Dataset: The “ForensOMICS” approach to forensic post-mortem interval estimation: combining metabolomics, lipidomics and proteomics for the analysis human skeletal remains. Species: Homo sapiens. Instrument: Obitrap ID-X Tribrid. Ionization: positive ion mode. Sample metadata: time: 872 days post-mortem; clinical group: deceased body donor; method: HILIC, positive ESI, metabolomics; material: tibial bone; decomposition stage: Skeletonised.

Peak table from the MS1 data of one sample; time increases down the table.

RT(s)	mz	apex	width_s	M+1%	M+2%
211	198.1482	4.6e4	5	-	-
211	214.1794	4.0e5	6	15	-
211	557.9132	3.2e5	12	-	-
211	188.1638	2.2e5	6	-	-
211	173.4589	1.5e5	5	-	-
211	578.4122	1.4e5	2	-	-
211	771.0485	1.3e5	5	-	-
211	338.1951	1.0e5	5	-	-
211	227.1018	1.0e5	5	-	-
211	731.9580	9.2e4	3	-	-
211	666.1293	9.1e4	4	-	-
211	452.3938	7.9e4	8	-	-
211	245.1851	7.8e4	5	-	-
211	180.1376	7.5e4	4	-	-
211	539.7163	7.5e4	5	-	-
211	321.1524	7.1e4	5	-	-
211	627.4345	6.6e4	5	-	-
211	272.2211	6.4e4	5	-	-
211	469.8612	5.4e4	5	-	-
211	887.6076	5.3e4	8	-	-
211	336.2157	5.2e4	4	-	-
211	375.3465	4.6e4	9	-	-
211	124.0752	4.2e4	4	-	-
212	778.5448	1.1e5	5	-	-
212	278.1741	8.6e4	6	31	-
212	423.2742	7.0e4	5	-	-
212	278.1124	5.7e4	4	-	-
212	277.1538	5.1e4	4	-	-
212	666.4673	4.8e4	8	-	-
212	223.1434	4.7e4	5	-	-
213	111.0912	6.5e4	13	-	-
214	256.1283	1.2e5	6	-	-
215	344.2423	1.4e5	23	-	-
215	832.6331	1.4e5	9	-	-
215	682.9970	1.3e5	2	-	-
215	295.1367	1.3e5	6	-	-
215	187.0570	1.3e5	4	-	-
215	749.0361	1.2e5	7	-	-
215	247.1432	1.1e5	5	-	-
215	206.1016	7.5e4	5	-	-
215	266.1741	7.3e4	9	-	-
215	480.4246	7.3e4	11	-	-
215	685.5636	7.0e4	2	-	-
215	284.1957	6.7e4	4	-	-
215	822.5710	6.7e4	16	-	-
215	314.1699	6.1e4	9	-	-
215	578.7448	6.1e4	4	-	-
215	965.7150	5.8e4	8	-	-
215	273.1547	5.6e4	5	-	-
215	315.2268	5.2e4	6	-	-
215	775.9844	5.0e4	7	-	-
215	462.3051	4.5e4	6	-	-
215	103.9551	4.4e4	51	-	-
215	383.2650	4.4e4	6	-	-
215	906.6976	4.3e4	7	-	-
215	322.2002	1.2e5	7	-	-
215	180.9899	1.1e5	5	-	-
215	633.8113	7.6e4	4	-	-
215	116.1065	6.7e4	4	-	-
215	208.1324	6.5e4	7	-	-
215	171.0758	6.1e4	4	-	-
215	338.9911	5.7e4	4	-	-
215	317.0090	5.6e4	3	-	-
216	457.3266	6.7e4	8	-	-
216	174.1231	4.4e4	4	-	-
216	237.0838	6.0e4	3	-	-
217	139.1224	1.1e5	6	-	-
218	215.1746	1.3e5	6	-	-
218	122.0959	8.9e4	7	-	-
219	224.1274	1.8e5	6	-	-
219	534.0509	1.3e5	7	-	-
219	229.1176	1.1e5	4	-	-
219	506.4189	9.8e4	2	-	-
219	420.4042	6.5e4	4	-	-
219	215.1018	6.2e4	6	-	-
219	316.2219	6.0e4	4	-	-
219	291.1905	5.3e4	4	-	-
219	297.2163	2.4e5	4	-	-
219	246.1691	1.6e5	7	-	-
219	554.0576	1.6e5	2	-	-
219	750.5561	1.6e5	5	69	-
219	326.2527	1.5e5	3	-	-
219	513.8163	1.5e5	4	-	-
219	528.4048	1.3e5	5	-	-
219	370.2795	1.3e5	3	-	-
219	508.4557	1.2e5	12	-	-
219	643.9058	1.2e5	12	-	-
219	458.3311	1.1e5	4	-	-
219	299.1704	1.1e5	4	-	-
219	568.7329	1.0e5	5	-	-
219	414.3054	9.9e4	4	-	-
219	453.3427	9.8e4	4	-	-
219	540.4462	9.8e4	4	-	-
219	386.2756	9.6e4	4	-	-
219	282.2266	9.6e4	3	-	-
219	552.4819	9.6e4	16	36	-
219	186.0754	9.3e4	6	-	-
219	573.8485	9.1e4	4	-	-
219	464.4298	8.1e4	9	-	-
219	387.2597	7.2e4	4	-	-
219	257.1851	7.0e4	5	-	-
219	393.2092	6.9e4	6	-	-
219	695.0193	6.9e4	2	-	-
219	332.2422	6.5e4	5	-	-
219	566.4972	6.4e4	5	-	-
219	374.2897	6.4e4	31	-	-
219	415.2541	6.2e4	4	-	-
219	268.1282	6.2e4	4	-	-
219	716.4351	6.0e4	4	-	-
219	546.3829	5.8e4	4	-	-
219	760.5584	5.6e4	3	-	-
219	502.3574	5.6e4	4	-	-
219	355.2698	5.1e4	3	-	-
219	114.0657	5.1e4	34	-	-
219	888.1090	5.0e4	16	-	-
219	232.2012	4.9e4	3	-	-
219	562.3420	4.9e4	3	-	-
219	321.1523	4.7e4	6	-	-
219	281.1235	4.6e4	4	-	-
219	739.0466	4.5e4	5	-	-
219	437.2354	4.3e4	5	-	-
219	694.5185	4.3e4	4	-	-
219	357.2237	4.3e4	2	-	-
219	450.4143	4.2e4	4	-	-
219	650.4918	4.2e4	3	-	-
220	188.1275	1.6e5	5	-	-
220	205.9614	5.5e4	5	-	-
221	300.1545	8.7e4	6	-	-
221	331.0012	4.6e4	41	-	-
221	225.1226	4.5e4	7	-	-
222	226.0679	6.8e4	7	-	-
222	628.8798	6.6e4	3	-	-
222	322.1366	4.5e4	7	-	-
222	230.1743	5.2e4	6	-	-
224	157.0967	2.7e5	5	-	-
224	577.7426	2.1e5	2	-	-
224	800.0570	1.7e5	2	-	-
224	217.1540	1.3e5	4	-	-
224	638.9712	1.3e5	3	-	-
224	252.0948	1.2e5	3	-	-
224	771.0494	1.1e5	2	-	-
224	483.8772	1.1e5	5	-	-
224	469.3599	1.1e5	2	51	-
224	844.0823	9.9e4	3	-	-
224	115.0862	9.8e4	5	-	-
224	582.0355	9.6e4	3	-	-
224	141.0654	9.4e4	5	-	-
224	244.1285	9.3e4	4	-	-
224	866.0957	8.6e4	3	-	-
224	197.1279	8.4e4	6	-	-
224	713.0075	8.1e4	2	-	-
224	924.1382	8.0e4	8	-	-
224	308.1209	7.9e4	3	-	-
224	668.9818	7.1e4	3	-	-
224	627.0998	6.3e4	6	-	-
224	672.4087	6.1e4	8	-	-
224	196.1051	6.0e4	4	-	-
224	519.0411	5.5e4	10	-	-
224	583.7426	4.9e4	13	-	-
224	296.1849	4.7e4	5	-	-
224	518.3158	4.5e4	4	-	-
225	201.1592	3.0e5	5	10	-
225	253.1287	6.2e4	5	-	-
226	122.0960	4.9e5	4	10	-
228	150.0769	5.8e4	6	-	-
228	258.2056	2.3e5	6	-	-
228	202.1795	1.7e5	5	-	-
228	118.0647	8.1e4	4	-	-
228	567.6941	5.5e4	10	-	-
228	651.7880	5.3e4	7	-	-
228	445.7893	4.9e4	9	-	-
228	200.1639	4.7e4	9	-	-
228	608.0970	4.4e4	6	-	-
228	695.1449	4.3e4	4	-	-
230	184.1075	3.6e5	5	-	-
230	443.3108	2.3e5	8	25	-
230	563.4015	2.0e5	19	-	-
230	552.3500	1.7e5	3	-	-
230	166.0970	1.6e5	5	-	-
230	814.5740	1.6e5	6	-	-
230	616.9580	1.1e5	4	-	-
230	621.7687	1.0e5	9	-	-
230	198.0789	1.0e5	5	-	-
230	423.2742	9.8e4	5	32	-
230	394.3519	9.8e4	24	-	-
230	865.5935	8.9e4	5	-	-
230	622.4397	8.5e4	13	-	-
230	612.4248	8.0e4	8	-	-
230	424.3627	8.0e4	6	-	-
230	804.4862	7.9e4	2	-	-
230	267.1695	7.7e4	5	-	-
230	815.0755	7.7e4	3	-	-
230	186.1231	7.6e4	4	-	-
230	887.6070	7.3e4	3	-	-
230	143.0810	7.3e4	4	-	-
230	492.3761	6.9e4	2	-	-
230	369.2490	6.4e4	5	-	-
230	892.5395	5.7e4	10	-	-
230	582.3699	5.7e4	2	-	-
230	688.4333	5.5e4	6	-	-
